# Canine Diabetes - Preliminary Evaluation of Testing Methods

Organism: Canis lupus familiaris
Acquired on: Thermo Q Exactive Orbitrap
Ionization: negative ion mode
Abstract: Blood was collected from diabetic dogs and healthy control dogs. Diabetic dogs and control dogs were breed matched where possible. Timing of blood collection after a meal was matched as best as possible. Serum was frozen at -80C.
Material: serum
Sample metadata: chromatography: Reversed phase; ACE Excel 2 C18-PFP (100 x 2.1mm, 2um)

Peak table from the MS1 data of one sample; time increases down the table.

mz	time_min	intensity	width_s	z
116.9346	7.25	4.2e4	15	-
123.9022	7.26	2.3e5	14	-
144.0666	7.26	2.1e5	5	-
125.8999	7.26	1.5e5	16	-
180.9236	7.26	8.3e4	8	-
114.9363	7.26	7.6e4	18	-
182.9211	7.26	5.8e4	8	-
221.8006	7.26	4.9e4	7	-
225.7960	7.26	4.0e4	7	-
127.8975	7.26	3.3e4	16	-
223.7982	7.28	7.5e4	8	-
138.8602	7.28	6.4e4	11	-
206.0491	7.28	3.9e4	3	-
230.9968	7.29	4.2e4	4	-
171.0122	7.29	3.9e4	3	-
231.0875	7.29	3.7e4	4	-
180.8996	7.30	7.9e4	78	-
280.0858	7.30	7.2e4	3	-
245.1030	7.30	4.8e4	5	-
99.0449	7.32	2.0e5	3	-
187.0613	7.32	1.2e5	3	-
143.0713	7.32	1.1e5	3	-
130.0873	7.32	5.2e4	3	-
167.0325	7.32	3.4e4	4	-
302.0339	7.33	9.2e4	4	-
216.9811	7.34	2.3e5	3	-
128.0354	7.34	7.9e4	72	-
161.0820	7.36	5.9e4	3	-
92.0067	7.37	1.7e5	34	-
240.9790	7.37	6.5e4	6	-
125.0246	7.39	1.5e5	3	-
212.0023	7.39	1.5e5	5	1
206.0460	7.39	7.2e4	4	-
93.0338	7.39	4.4e4	6	-
211.0613	7.40	6.2e4	3	-
365.1352	7.41	2.5e5	4	1
215.0561	7.41	1.7e5	3	-
368.1541	7.41	4.2e4	3	-
287.0385	7.41	3.8e4	7	-
433.1229	7.41	3.5e4	3	-
401.1117	7.41	3.4e4	3	-
275.1033	7.41	3.2e4	4	-
259.0134	7.43	4.2e5	6	1
187.0142	7.43	3.0e5	5	1
96.9598	7.43	2.9e5	3	-
265.0304	7.43	1.6e5	6	-
186.0771	7.43	1.5e5	6	1
281.1005	7.43	1.4e5	4	-
136.0517	7.43	1.3e5	89	-
327.0010	7.43	1.0e5	6	-
115.0765	7.43	9.9e4	6	-
113.0608	7.43	8.6e4	6	-
329.1218	7.43	8.4e4	5	-
230.9968	7.43	7.4e4	4	-
219.0875	7.43	6.9e4	8	-
291.0182	7.43	6.8e4	3	-
274.9863	7.43	6.5e4	5	-
248.9847	7.43	6.4e4	6	-
241.0329	7.43	5.5e4	7	-
373.1109	7.43	5.5e4	4	-
224.1039	7.43	4.9e4	6	-
200.0927	7.43	4.7e4	7	-
107.0361	7.43	4.6e4	110	-
243.0984	7.43	4.2e4	5	-
170.0823	7.43	4.0e4	5	-
343.0711	7.43	3.9e4	3	-
124.0405	7.43	3.8e4	5	-
258.0421	7.43	3.8e4	3	-
199.1087	7.43	3.7e4	6	-
158.8468	7.43	3.4e4	17	-
164.9470	7.43	3.3e4	4	-
333.0181	7.43	3.2e4	6	-
160.8421	7.44	4.8e5	72	-
162.8392	7.44	4.6e5	18	-
332.1503	7.44	4.3e5	3	-
217.0176	7.44	3.6e5	5	1
202.0874	7.44	2.8e5	3	1
274.0391	7.44	2.7e5	3	-
110.0247	7.44	1.4e5	78	-
164.8361	7.44	1.4e5	18	-
170.8710	7.44	7.5e4	18	-
199.0599	7.44	6.3e4	4	-
214.0332	7.44	5.8e4	5	-
85.0653	7.44	5.5e4	7	-
243.0485	7.44	5.3e4	7	-
188.0929	7.44	4.9e4	5	-
126.8810	7.44	4.2e4	8	-
172.8679	7.44	4.0e4	14	-
151.0400	7.46	3.0e5	3	-
203.9970	7.46	1.0e5	3	-
204.0300	7.47	1.8e5	2	1
247.0279	7.47	1.3e5	3	-
230.1032	7.48	1.8e5	3	-
202.1084	7.48	6.7e4	4	-
167.0382	7.48	4.5e4	4	-
226.9276	7.48	3.6e4	80	-
178.9490	7.51	7.9e4	78	-
155.0353	7.51	3.5e4	7	-
227.1038	7.53	2.6e5	3	-
262.0719	7.53	9.2e4	3	-
126.9051	7.53	6.0e4	7	-
164.9272	7.54	4.7e5	79	-
166.9243	7.54	1.5e5	79	-
208.0619	7.54	1.1e5	3	-
304.9141	7.54	9.9e4	77	-
234.9739	7.54	9.8e4	4	-
185.0455	7.54	9.0e4	3	-
252.9788	7.54	7.3e4	4	-
92.9277	7.54	6.2e4	82	-
101.0606	7.54	4.4e4	3	-
238.9316	7.54	3.2e4	42	-
242.9433	7.55	4.4e5	79	-
190.9285	7.55	4.0e5	79	-
146.9386	7.55	2.8e5	79	-
158.9786	7.55	1.4e5	78	-
248.9604	7.55	1.2e5	70	-
245.9899	7.55	1.1e5	3	-
310.9313	7.55	8.7e4	69	-
261.0072	7.55	7.6e4	3	-
119.9471	7.55	5.3e4	11	-
320.8861	7.55	3.7e4	44	-
174.0560	7.57	3.3e5	7	-
157.0506	7.57	2.9e5	3	-
172.0980	7.57	1.3e5	3	-
232.9147	7.57	7.9e4	71	-
169.0508	7.57	7.8e4	3	-
154.8986	7.57	4.6e4	70	-
401.1565	7.57	4.4e4	3	-
136.9098	7.57	3.9e4	78	-
316.9475	7.57	3.4e4	70	-
106.0409	7.58	3.2e5	126	-
246.9916	7.58	3.1e5	5	-
144.0456	7.58	1.5e5	4	-
120.0568	7.58	4.6e4	105	-
130.0411	7.58	3.5e4	95	-
295.0912	7.60	1.2e5	3	-
199.0606	7.60	7.6e4	6	-
187.0975	7.60	3.9e4	7	-
259.9688	7.61	2.4e5	3	-
245.1028	7.61	1.5e5	3	-
74.0232	7.61	5.6e4	3	-
166.0621	7.61	5.3e4	90	-
186.0773	7.61	4.0e4	5	-
121.0520	7.61	3.9e4	6	-
229.0715	7.61	3.6e4	4	-
193.0734	7.61	3.3e4	7	-
133.0143	7.62	4.7e5	3	-
116.0503	7.62	4.3e5	2	-
165.0192	7.62	4.1e5	4	1
220.9395	7.62	3.8e5	6	1
279.0985	7.62	3.2e5	2	-
348.1301	7.62	2.8e5	4	1
175.0613	7.62	2.5e5	4	-
132.9951	7.62	2.5e5	3	-
225.0616	7.62	2.4e5	186	1
241.0566	7.62	2.2e5	4	-
201.0671	7.62	2.1e5	2	-
251.0181	7.62	2.0e5	3	-
152.0466	7.62	1.9e5	81	-
109.0407	7.62	1.9e5	110	-
211.0642	7.62	1.8e5	4	-
116.0353	7.62	1.2e5	119	-
336.0595	7.62	1.1e5	4	-
219.0774	7.62	1.1e5	3	1
301.0595	7.62	9.9e4	3	-
140.0466	7.62	9.5e4	72	-
507.0972	7.62	8.8e4	3	-
175.0251	7.62	8.7e4	6	-
94.9805	7.62	6.7e4	4	-
134.0361	7.62	6.6e4	93	-
383.1463	7.62	6.6e4	2	-
215.0922	7.62	6.2e4	5	-
148.0517	7.62	6.1e4	85	-
126.0310	7.62	6.1e4	99	-
215.0022	7.62	5.5e4	5	-
161.0816	7.62	5.3e4	5	-
163.0624	7.62	4.9e4	82	-
154.0622	7.62	4.6e4	45	-
139.0514	7.62	4.2e4	83	-
135.0303	7.62	3.6e4	6	-
148.9546	7.62	3.6e4	4	-
217.0720	7.62	3.3e4	5	-
123.0565	7.62	3.2e4	53	-
339.0572	7.64	3.1e5	5	1
497.1412	7.64	2.7e5	3	-
263.0383	7.64	1.8e5	3	-
284.1250	7.64	1.3e5	5	-
187.0613	7.64	1.3e5	4	-
323.0416	7.64	8.8e4	3	-
216.9812	7.64	8.6e4	3	-
173.0449	7.64	8.0e4	6	-
210.9716	7.64	7.8e4	3	-
164.0466	7.64	6.9e4	81	-
717.1984	7.64	6.9e4	3	-
202.0716	7.64	6.9e4	4	-
234.0797	7.64	6.1e4	2	-
377.0298	7.64	5.9e4	3	-
231.0876	7.64	5.6e4	6	-
82.9537	7.64	5.0e4	4	-
559.1133	7.64	4.9e4	3	-
487.1127	7.64	4.5e4	3	-
243.0879	7.64	4.1e4	3	-
299.0700	7.64	3.8e4	3	-
273.0973	7.64	3.2e4	3	-
312.0726	7.65	4.6e5	4	-
173.0930	7.65	4.0e5	3	-
238.0179	7.65	3.6e5	2	-
130.0874	7.65	3.2e5	3	-
215.0327	7.65	2.6e5	25	-
233.0124	7.65	2.2e5	3	-
97.0041	7.65	1.5e5	6	-
349.0124	7.65	1.2e5	5	-
323.0118	7.65	9.7e4	5	-
401.0275	7.65	9.3e4	3	-
329.0290	7.65	8.6e4	4	-
136.0404	7.65	5.1e4	3	-
241.0713	7.65	4.0e4	4	-
173.0821	7.66	7.4e4	3	-
215.9972	7.66	5.2e4	3	-
293.0501	7.66	4.4e4	7	-
172.0405	7.68	4.6e5	3	-
190.0508	7.68	3.1e5	4	-
152.9786	7.68	1.8e5	206	-
245.9937	7.68	1.6e5	4	-
226.0276	7.68	1.6e5	3	-
261.0072	7.68	1.0e5	4	-
216.0294	7.68	7.4e4	4	-
230.9558	7.68	6.0e4	66	-
247.9909	7.68	5.1e4	4	-
215.0824	7.68	3.4e4	4	-
317.9930	7.69	1.6e5	4	-
259.1082	7.69	1.4e5	3	-
324.0100	7.69	7.8e4	4	-
385.9806	7.69	4.4e4	4	-
136.9324	7.69	3.7e4	35	-
127.0402	7.71	1.1e5	4	-
138.0561	7.72	2.9e5	3	-
182.0460	7.72	1.5e5	3	-
184.0616	7.72	1.3e5	3	-
240.9280	7.72	5.0e4	35	-
249.0879	7.74	3.2e5	3	1
217.0175	7.74	1.7e5	4	-
222.0804	7.74	1.5e5	4	1
151.0401	7.74	4.1e4	3	-
293.1142	7.75	4.1e5	3	-
172.0979	7.75	3.6e5	4	-
279.9895	7.75	4.8e4	4	-
211.0645	7.75	4.6e4	4	-
146.9611	7.77	2.3e5	140	-
79.9561	7.78	1.2e5	3	-
155.0714	7.78	4.7e4	4	-
427.2335	7.78	3.8e4	4	-
200.9862	7.80	3.9e5	3	-
318.0652	7.80	7.3e4	3	-
178.9776	7.80	7.3e4	53	-
286.9672	7.80	4.3e4	4	-
233.1031	7.80	3.8e4	5	-
160.8421	7.81	5.0e5	24	-
162.8392	7.81	4.8e5	24	-
296.9961	7.81	3.4e5	4	1
199.0587	7.81	2.8e5	5	-
224.9969	7.81	2.5e5	4	-
303.0131	7.81	1.6e5	4	-
231.0332	7.81	1.5e5	2	-
164.8362	7.81	1.3e5	24	-
357.0659	7.81	1.3e5	3	-
279.0155	7.81	1.2e5	4	-
95.9515	7.81	1.0e5	4	-
270.9894	7.81	1.0e5	3	-
226.9936	7.81	9.2e4	5	-
261.0289	7.81	7.9e4	4	-
364.9834	7.81	7.8e4	4	-
393.0294	7.81	7.1e4	3	-
252.0158	7.81	5.4e4	5	-
189.0300	7.81	5.2e4	6	-
270.0077	7.81	4.9e4	4	-
312.9687	7.81	4.8e4	4	-
338.9763	7.81	4.7e4	3	-
123.0449	7.81	3.9e4	3	-
321.0986	7.81	3.7e4	4	-
260.9604	7.81	3.6e4	3	-
332.9597	7.81	3.5e4	3	-
154.0509	7.81	3.4e4	3	-
173.0930	7.82	4.0e5	3	-
130.0874	7.82	3.5e5	3	-
137.0244	7.82	1.3e5	3	-
211.0611	7.83	2.3e5	3	1
305.0334	7.83	1.4e5	3	-
202.0722	7.83	1.0e5	5	-
203.0561	7.83	4.9e4	3	-
229.0174	7.83	4.0e4	8	-
226.9276	7.83	3.8e4	51	-
241.1193	7.85	7.0e4	5	-
181.0487	7.85	5.7e4	3	-
175.0249	7.85	4.6e4	4	-
203.0924	7.85	4.6e4	4	-
183.0662	7.89	1.2e5	3	-
229.9586	7.91	2.8e5	4	-
98.0245	7.91	1.1e5	60	-
259.0280	7.91	6.7e4	4	-
169.0505	7.91	5.1e4	4	-
125.0610	7.91	4.3e4	4	-
213.0768	7.91	4.0e4	7	-
206.0458	7.92	4.2e5	4	-
137.0244	7.92	3.2e5	4	-
195.0274	7.92	8.8e4	4	-
212.0565	7.92	5.5e4	4	-
190.0510	7.92	3.6e4	3	-
178.0510	7.94	2.6e5	4	-
261.0075	7.95	1.3e5	4	-
171.0665	7.95	6.4e4	4	-
248.0961	7.97	1.1e5	3	-
349.0692	7.97	3.5e4	4	-
359.0983	7.97	3.3e4	5	-
261.0879	7.98	3.6e5	3	1
222.0263	7.98	3.5e5	3	-
333.0286	7.98	8.1e4	4	-
230.9963	7.98	7.9e4	3	-
157.0507	7.98	7.0e4	3	-
261.0291	8.00	2.4e5	4	-
189.0300	8.00	2.0e5	4	-
377.1464	8.00	1.1e5	3	-
267.0461	8.00	9.9e4	4	-
216.0490	8.00	6.5e4	4	-
191.0271	8.00	5.7e4	4	-
85.0654	8.00	5.7e4	4	-
329.0167	8.00	5.6e4	4	-
153.0557	8.00	5.1e4	3	-
302.0704	8.00	4.4e4	4	-
187.0070	8.01	7.3e4	4	-
303.0179	8.01	5.5e4	4	-
215.0556	8.01	3.2e4	6	-
275.0231	8.03	5.1e5	4	1
273.0913	8.03	1.1e5	3	-
297.0615	8.03	8.9e4	6	-
272.0234	8.03	8.9e4	3	-
297.0052	8.03	4.6e4	4	-
333.0649	8.04	6.4e4	3	-
130.0874	8.05	2.3e5	3	-
302.0556	8.05	1.7e5	3	-
230.0563	8.05	1.4e5	3	-
317.0335	8.05	1.2e5	2	-
308.0731	8.05	1.2e5	3	-
208.0743	8.05	6.9e4	3	-
250.9783	8.05	5.8e4	3	-
241.1193	8.07	1.6e5	3	-
239.9972	8.07	1.1e5	4	-
192.9633	8.07	8.7e4	4	-
197.9632	8.07	6.0e4	25	-
258.9916	8.07	5.9e4	5	-
160.0404	8.08	2.1e5	3	-
249.0072	8.09	2.4e5	4	1
226.0698	8.09	1.9e5	4	-
230.9967	8.09	1.3e5	4	-
217.0176	8.09	4.9e4	4	-
345.0402	8.11	2.2e5	4	-
351.0571	8.11	1.7e5	4	-
171.0664	8.11	1.2e5	5	-
127.0765	8.11	1.2e5	4	-
261.0878	8.11	1.1e5	5	-
253.0563	8.11	6.6e4	4	-
154.9742	8.11	5.9e4	200	-
239.0562	8.11	4.8e4	4	-
240.9845	8.11	4.7e4	4	-
97.0040	8.11	4.2e4	23	-
153.0192	8.13	5.5e4	4	-
200.9859	8.13	3.2e4	5	-
242.9966	8.14	1.9e5	4	1
215.0920	8.14	1.2e5	5	-
440.2514	8.14	1.0e5	3	-
135.0451	8.14	4.1e4	3	-
156.8955	8.14	3.6e4	35	-
255.0868	8.14	3.3e4	4	-
215.0020	8.15	4.2e5	5	1
317.1966	8.15	3.7e4	7	-
307.1398	8.17	4.2e5	4	1
306.1016	8.17	2.5e5	4	1
269.0642	8.17	1.0e5	4	-
427.2336	8.17	8.6e4	4	-
233.0065	8.17	4.3e4	4	-
163.0436	8.18	3.3e5	4	-
745.8421	8.18	2.7e5	3	-
185.0278	8.18	1.9e5	4	-
297.0615	8.18	1.4e5	4	-
94.9247	8.20	4.4e4	26	-
258.9915	8.21	1.6e5	4	-
350.1278	8.21	3.8e4	2	-
370.0430	8.23	1.7e5	4	-
210.0713	8.23	1.7e5	2	-
270.0747	8.23	1.0e5	3	-
79.9564	8.23	6.7e4	3	-
242.0129	8.23	5.5e4	4	-
272.0227	8.23	4.2e4	4	-
254.1016	8.23	3.5e4	5	-
158.8466	8.23	3.5e4	8	-
308.0727	8.24	3.9e5	4	-
232.1169	8.24	2.3e5	3	-
318.0281	8.24	1.2e5	4	-
292.0272	8.24	1.1e5	4	-
284.0748	8.24	7.1e4	3	-
